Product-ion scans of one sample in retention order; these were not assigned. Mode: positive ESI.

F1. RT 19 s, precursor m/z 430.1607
BIG PEAKS (above 50% of base peak) | 320.9193, 385.1031
MID-SIZE PEAKS (15-50%) | 318.9224, 342.0177
SMALL PEAKS (below 15%) | 106.0778, 120.0235, 190.1971, 208.9534, 210.9508, 319.9254, 341.0191, 360.0297, 368.0759, 379.0367, 413.0747

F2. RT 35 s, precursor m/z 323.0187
BIG PEAKS (above 50% of base peak) | 304.0240, 323.0186
MID-SIZE PEAKS (15-50%) | 251.0338, 295.0236, 305.0275
SMALL PEAKS (below 15%) | 120.0235, 236.0817

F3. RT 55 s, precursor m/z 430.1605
BIG PEAKS (above 50% of base peak) | 320.9191, 385.1031
MID-SIZE PEAKS (15-50%) | 208.9531, 318.9222, 342.0178
SMALL PEAKS (below 15%) | 120.0235, 194.1844, 210.9504, 246.0029, 299.9619, 319.9241, 341.0176, 360.0287, 368.0757, 377.6890

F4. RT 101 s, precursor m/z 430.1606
BIG PEAKS (above 50% of base peak) | 320.9193, 385.1031
MID-SIZE PEAKS (15-50%) | 208.9534, 318.9221, 342.0184
SMALL PEAKS (below 15%) | 120.0236, 162.9639, 201.0221, 210.9501, 225.1155, 258.0677, 306.0246, 310.2835, 368.0767, 401.1145, 413.0814

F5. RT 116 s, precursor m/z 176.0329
BIG PEAKS (above 50% of base peak) | 146.0349, 174.0410
MID-SIZE PEAKS (15-50%) | 164.0454
SMALL PEAKS (below 15%) | 119.9954, 120.0236

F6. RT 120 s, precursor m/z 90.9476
BIG PEAKS (above 50% of base peak) | 78.9988, 88.0042
MID-SIZE PEAKS (15-50%) | 79.9966, 83.9967, 89.0020
SMALL PEAKS (below 15%) | 53.9480, 56.0361, 66.9716, 72.0808, 77.9448, 83.8869, 84.9944, 88.0617

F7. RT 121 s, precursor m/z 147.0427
BIG PEAKS (above 50% of base peak) | 116.9957
MID-SIZE PEAKS (15-50%) | 90.9800, 120.0236, 143.0114
SMALL PEAKS (below 15%) | 114.9801, 115.9880, 116.9753, 118.9912, 119.0112, 119.9751, 119.9953, 129.9905, 140.9956, 141.9833, 142.9911

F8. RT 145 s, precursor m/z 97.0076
BIG PEAKS (above 50% of base peak) | 78.9970
SMALL PEAKS (below 15%) | 78.9491, 81.9210, 97.0074

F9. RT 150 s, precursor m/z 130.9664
BIG PEAKS (above 50% of base peak) | 112.9559, 130.9665
MID-SIZE PEAKS (15-50%) | 120.0236
SMALL PEAKS (below 15%) | 89.9398, 98.0474

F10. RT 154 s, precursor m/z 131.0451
BIG PEAKS (above 50% of base peak) | 112.9559
MID-SIZE PEAKS (15-50%) | 120.0236
SMALL PEAKS (below 15%) | 89.9397, 98.0474, 104.0342, 113.0345

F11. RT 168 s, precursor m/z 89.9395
BIG PEAKS (above 50% of base peak) | 77.9987, 87.0040
MID-SIZE PEAKS (15-50%) | 82.9965
SMALL PEAKS (below 15%) | 61.9155, 68.9934, 72.0444, 77.0076

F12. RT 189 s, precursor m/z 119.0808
BIG PEAKS (above 50% of base peak) | 74.9526, 91.0541
MID-SIZE PEAKS (15-50%) | 100.9319
SMALL PEAKS (below 15%) | 50.9142, 56.9166, 58.0696, 62.9623, 72.0965, 89.9013, 91.9558, 101.1274, 107.8753, 112.9536

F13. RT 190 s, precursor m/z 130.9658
BIG PEAKS (above 50% of base peak) | 112.9558, 130.9664
SMALL PEAKS (below 15%) | 120.0235

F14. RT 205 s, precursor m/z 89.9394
BIG PEAKS (above 50% of base peak) | 77.9986, 82.9964, 87.0038
SMALL PEAKS (below 15%) | 50.0739, 62.9186, 68.9933, 76.9819, 83.0553, 85.9775

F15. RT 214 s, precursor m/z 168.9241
BIG PEAKS (above 50% of base peak) | 125.9735, 168.9248
MID-SIZE PEAKS (15-50%) | 120.0235
SMALL PEAKS (below 15%) | 86.0599, 105.9345, 123.0807, 125.1073, 127.0388, 139.1232, 139.9529, 141.1384, 150.9142, 151.0751, 154.0036

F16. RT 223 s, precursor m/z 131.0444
BIG PEAKS (above 50% of base peak) | 112.9557
SMALL PEAKS (below 15%) | 120.0234

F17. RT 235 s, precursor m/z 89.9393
BIG PEAKS (above 50% of base peak) | 77.9986, 82.9964, 87.0039
SMALL PEAKS (below 15%) | 55.9062, 55.9946, 56.8907, 58.0607, 58.9300, 68.9934, 72.0441, 79.9733, 83.9965, 86.1000, 88.0040

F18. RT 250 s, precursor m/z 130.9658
BIG PEAKS (above 50% of base peak) | 112.9557, 130.9663
SMALL PEAKS (below 15%) | 120.0235

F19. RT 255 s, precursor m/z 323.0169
BIG PEAKS (above 50% of base peak) | 304.0239, 323.0184
MID-SIZE PEAKS (15-50%) | 295.0236, 305.0273
SMALL PEAKS (below 15%) | 251.0338

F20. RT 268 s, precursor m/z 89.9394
BIG PEAKS (above 50% of base peak) | 77.9986, 82.9964, 87.0039
SMALL PEAKS (below 15%) | 67.0680, 68.9932, 69.9774, 72.0442, 78.9987, 88.0038

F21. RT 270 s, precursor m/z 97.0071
BIG PEAKS (above 50% of base peak) | 78.9969
SMALL PEAKS (below 15%) | 97.0075

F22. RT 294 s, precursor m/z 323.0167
BIG PEAKS (above 50% of base peak) | 304.0238, 323.0184
MID-SIZE PEAKS (15-50%) | 295.0234, 305.0273
SMALL PEAKS (below 15%) | 251.0336

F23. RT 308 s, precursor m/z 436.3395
BIG PEAKS (above 50% of base peak) | 391.2840
MID-SIZE PEAKS (15-50%) | 336.2276, 337.2313, 418.3252
SMALL PEAKS (below 15%) | 118.8390, 137.1088, 189.8192, 202.8461, 207.9482, 209.1652, 210.1487, 210.1668, 226.1915, 277.7380, 301.7904, 319.0236, 320.2187, 324.9138, 351.1573, 390.8142, 392.8385, 417.3203

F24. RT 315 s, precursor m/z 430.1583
BIG PEAKS (above 50% of base peak) | 385.1024
MID-SIZE PEAKS (15-50%) | 318.9218, 320.9186
SMALL PEAKS (below 15%) | 208.9529, 342.0175, 368.0760, 384.7649, 402.7740, 413.0775

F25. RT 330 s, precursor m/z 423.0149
BIG PEAKS (above 50% of base peak) | 171.0493, 173.0471
MID-SIZE PEAKS (15-50%) | 404.8478
SMALL PEAKS (below 15%) | 107.9018, 112.0999, 133.9640, 135.0012, 145.1657, 157.1145, 187.1131, 187.8436, 190.0739, 219.1228, 237.7348, 267.1045, 298.0318, 298.3111, 343.6617, 364.0044, 364.9053, 394.7943, 405.8388

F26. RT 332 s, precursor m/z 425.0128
BIG PEAKS (above 50% of base peak) | 173.0473, 406.8359
MID-SIZE PEAKS (15-50%) | 171.0495, 326.9282, 344.9382, 406.8932
SMALL PEAKS (below 15%) | 133.0263, 150.1685, 153.1250, 185.7949, 226.1015, 230.0035, 232.1034, 253.9059, 304.7925, 332.1031, 383.4601, 417.3776

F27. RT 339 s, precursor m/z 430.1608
BIG PEAKS (above 50% of base peak) | 385.1024, 412.0655
MID-SIZE PEAKS (15-50%) | 320.9189
SMALL PEAKS (below 15%) | 106.0806, 189.7699, 196.8745, 208.9525, 297.1826, 318.9214, 348.8628, 363.1103, 368.0732, 384.7678, 393.1748, 394.0559, 394.3127, 404.8465, 428.0059

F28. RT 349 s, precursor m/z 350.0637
BIG PEAKS (above 50% of base peak) | 322.0341, 350.0655
SMALL PEAKS (below 15%) | 304.0237

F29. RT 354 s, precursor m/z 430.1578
BIG PEAKS (above 50% of base peak) | 386.0879
MID-SIZE PEAKS (15-50%) | 320.9183, 413.0758
SMALL PEAKS (below 15%) | 318.9220, 369.0787, 385.1019

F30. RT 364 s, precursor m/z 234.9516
BIG PEAKS (above 50% of base peak) | 120.0237, 216.9413, 234.9519
SMALL PEAKS (below 15%) | 138.0343

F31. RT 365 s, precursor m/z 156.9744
BIG PEAKS (above 50% of base peak) | 120.0236, 138.9638, 156.9744
SMALL PEAKS (below 15%) | 138.0342

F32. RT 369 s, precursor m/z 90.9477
BIG PEAKS (above 50% of base peak) | 78.9989, 88.0042
MID-SIZE PEAKS (15-50%) | 83.9967
SMALL PEAKS (below 15%) | 60.0764, 66.0299

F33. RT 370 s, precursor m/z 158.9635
BIG PEAKS (above 50% of base peak) | 120.0236
MID-SIZE PEAKS (15-50%) | 140.9529, 158.9635
SMALL PEAKS (below 15%) | 106.9920, 116.9764, 118.0080, 132.0237, 136.0186, 138.0342, 140.9595

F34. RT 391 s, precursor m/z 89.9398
BIG PEAKS (above 50% of base peak) | 77.9987, 82.9965, 87.0040
SMALL PEAKS (below 15%) | 68.9933, 74.9140, 78.9967, 78.9985, 79.0853, 82.9111, 83.9967, 88.0040

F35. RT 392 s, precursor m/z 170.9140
BIG PEAKS (above 50% of base peak) | 120.0236
MID-SIZE PEAKS (15-50%) | 170.9141
SMALL PEAKS (below 15%) | 152.9035, 152.9795

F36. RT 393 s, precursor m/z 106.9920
BIG PEAKS (above 50% of base peak) | 78.9970
SMALL PEAKS (below 15%) | 79.0541, 97.0076

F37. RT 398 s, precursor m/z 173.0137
BIG PEAKS (above 50% of base peak) | 120.0237, 155.0033, 173.0138
MID-SIZE PEAKS (15-50%) | 155.0703
SMALL PEAKS (below 15%) | 111.0441, 126.9717, 131.9505, 142.9665, 154.8612

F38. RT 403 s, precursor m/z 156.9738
BIG PEAKS (above 50% of base peak) | 120.0237, 138.9638, 156.9744
MID-SIZE PEAKS (15-50%) | 113.9637
SMALL PEAKS (below 15%) | 94.9656, 112.9763

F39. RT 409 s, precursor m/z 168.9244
BIG PEAKS (above 50% of base peak) | 120.0236
MID-SIZE PEAKS (15-50%) | 125.9737, 168.9250
SMALL PEAKS (below 15%) | 123.9482, 127.0083, 138.0340, 140.9528, 141.0659, 145.0190, 158.9634

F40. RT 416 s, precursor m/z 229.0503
BIG PEAKS (above 50% of base peak) | 120.0237
MID-SIZE PEAKS (15-50%) | 211.0409
SMALL PEAKS (below 15%) | 108.0445, 138.0344, 151.0391, 184.9793, 202.9898, 210.1685, 210.9457, 211.0293, 211.1717, 218.9429, 229.0513

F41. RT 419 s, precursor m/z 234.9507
BIG PEAKS (above 50% of base peak) | 120.0236, 234.9520
MID-SIZE PEAKS (15-50%) | 179.1067, 216.9420
SMALL PEAKS (below 15%) | 138.0341, 216.9117, 216.9328, 217.1949, 217.9138

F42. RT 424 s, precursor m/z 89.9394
BIG PEAKS (above 50% of base peak) | 77.9986, 82.9965
MID-SIZE PEAKS (15-50%) | 87.0040, 88.0042
SMALL PEAKS (below 15%) | 50.9768, 61.8918, 65.9655, 72.0444, 81.9882, 83.9968

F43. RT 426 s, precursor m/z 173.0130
BIG PEAKS (above 50% of base peak) | 120.0238, 155.0034, 173.0139
MID-SIZE PEAKS (15-50%) | 155.0704
SMALL PEAKS (below 15%) | 111.0441, 126.9717, 131.9506, 142.9666, 149.9612, 154.8614

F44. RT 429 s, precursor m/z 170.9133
BIG PEAKS (above 50% of base peak) | 120.0237, 170.9141
SMALL PEAKS (below 15%) | 127.0083, 129.9585, 138.0343, 152.8634, 152.9035

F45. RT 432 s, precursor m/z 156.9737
BIG PEAKS (above 50% of base peak) | 120.0237, 138.9638, 156.9743
MID-SIZE PEAKS (15-50%) | 113.9637
SMALL PEAKS (below 15%) | 94.9656, 112.9559, 112.9763

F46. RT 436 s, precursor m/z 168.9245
BIG PEAKS (above 50% of base peak) | 120.0237, 168.9251
MID-SIZE PEAKS (15-50%) | 125.9737, 141.0660
SMALL PEAKS (below 15%) | 123.9482, 124.0756, 127.0085, 138.0340, 140.9530, 145.0190, 150.9148, 158.9636

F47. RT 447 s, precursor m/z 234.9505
BIG PEAKS (above 50% of base peak) | 120.0237, 179.1068, 234.9525
MID-SIZE PEAKS (15-50%) | 216.9340, 216.9426, 217.0609, 217.9139
SMALL PEAKS (below 15%) | 138.0343, 191.0818, 191.9338, 193.9070, 206.9169, 216.9119, 217.1951, 218.0644

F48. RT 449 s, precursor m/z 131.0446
BIG PEAKS (above 50% of base peak) | 112.9559, 120.0237

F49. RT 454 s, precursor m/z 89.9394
BIG PEAKS (above 50% of base peak) | 77.9987, 87.0040
MID-SIZE PEAKS (15-50%) | 82.9965
SMALL PEAKS (below 15%) | 58.9175, 72.0361, 72.0444, 72.0926, 77.0669, 83.0168, 84.1092

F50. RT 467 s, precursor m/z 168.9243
BIG PEAKS (above 50% of base peak) | 120.0236
MID-SIZE PEAKS (15-50%) | 125.9736, 141.0659, 168.9249
SMALL PEAKS (below 15%) | 123.9481, 127.0083, 138.0342, 139.9531, 140.9528, 150.9146, 151.0754, 158.9634

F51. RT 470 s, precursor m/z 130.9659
BIG PEAKS (above 50% of base peak) | 112.9558, 120.0235, 130.9664
SMALL PEAKS (below 15%) | 98.0473

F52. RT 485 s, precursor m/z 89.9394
BIG PEAKS (above 50% of base peak) | 77.9986, 82.9964, 87.0040
SMALL PEAKS (below 15%) | 51.0724, 73.9544

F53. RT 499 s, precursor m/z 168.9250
BIG PEAKS (above 50% of base peak) | 120.0237, 168.9251
MID-SIZE PEAKS (15-50%) | 125.9738, 141.0661
SMALL PEAKS (below 15%) | 105.9351, 123.9482, 124.0394, 127.0391, 138.0343, 139.9530, 140.9531, 150.9147, 151.0759, 152.0343, 158.9637

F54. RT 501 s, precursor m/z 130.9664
BIG PEAKS (above 50% of base peak) | 112.9558, 120.0236, 130.9664

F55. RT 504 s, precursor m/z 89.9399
BIG PEAKS (above 50% of base peak) | 77.9990, 87.0043
MID-SIZE PEAKS (15-50%) | 82.9967
SMALL PEAKS (below 15%) | 62.0054, 64.9535, 79.9457, 88.0046

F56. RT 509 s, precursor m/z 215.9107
BIG PEAKS (above 50% of base peak) | 120.0236
MID-SIZE PEAKS (15-50%) | 197.9011, 215.9117
SMALL PEAKS (below 15%) | 138.0343, 172.9770, 174.9562, 183.9568, 194.9191, 201.9669, 203.9245

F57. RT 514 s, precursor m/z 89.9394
BIG PEAKS (above 50% of base peak) | 77.9986, 87.0039
MID-SIZE PEAKS (15-50%) | 82.9965
SMALL PEAKS (below 15%) | 54.9367, 54.9740, 55.9745, 68.9934, 79.0888, 88.1117

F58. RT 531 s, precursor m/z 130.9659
BIG PEAKS (above 50% of base peak) | 112.9558, 130.9664
MID-SIZE PEAKS (15-50%) | 120.0236
SMALL PEAKS (below 15%) | 89.9397

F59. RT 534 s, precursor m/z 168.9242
BIG PEAKS (above 50% of base peak) | 120.0236, 125.9737, 168.9250
MID-SIZE PEAKS (15-50%) | 141.0659
SMALL PEAKS (below 15%) | 105.9346, 123.0805, 123.9481, 127.0390, 138.0344, 139.9529, 140.9529, 142.0075, 150.9144, 151.0753, 151.0871, 151.8959, 158.9633

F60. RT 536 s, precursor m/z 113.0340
BIG PEAKS (above 50% of base peak) | 95.0490
MID-SIZE PEAKS (15-50%) | 72.9369, 95.0852, 105.9347
SMALL PEAKS (below 15%) | 85.9619, 91.9935

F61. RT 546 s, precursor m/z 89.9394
BIG PEAKS (above 50% of base peak) | 72.0807
MID-SIZE PEAKS (15-50%) | 77.9986, 87.0040
SMALL PEAKS (below 15%) | 53.8967, 68.9408, 73.0838, 73.8801, 78.9988, 82.9964, 87.9183

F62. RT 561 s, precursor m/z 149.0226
BIG PEAKS (above 50% of base peak) | 120.0235, 131.0395
MID-SIZE PEAKS (15-50%) | 121.0075, 131.0757
SMALL PEAKS (below 15%) | 121.0282, 121.1011, 130.9664, 131.0490, 133.0134, 138.0341

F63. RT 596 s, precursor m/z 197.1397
BIG PEAKS (above 50% of base peak) | 120.0236
MID-SIZE PEAKS (15-50%) | 140.9527, 152.0818, 153.9113, 158.9632, 170.0029, 171.9218, 178.9512, 181.9174, 185.9010
SMALL PEAKS (below 15%) | 138.0342, 153.0238, 168.9665, 169.0187, 169.9064, 169.9300, 179.1182, 179.9153, 180.1135, 181.0975, 193.9295, 194.9488

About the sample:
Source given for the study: environmental samples
Instrument: LTQ Orbitrap Velos Pro
Material: stream water
Health: hydraulic fracturing impacted
Treatment: DBNPA biocide
Microcosm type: biotic
Time: day 21
Setting: Alex Branch stream
Dataset: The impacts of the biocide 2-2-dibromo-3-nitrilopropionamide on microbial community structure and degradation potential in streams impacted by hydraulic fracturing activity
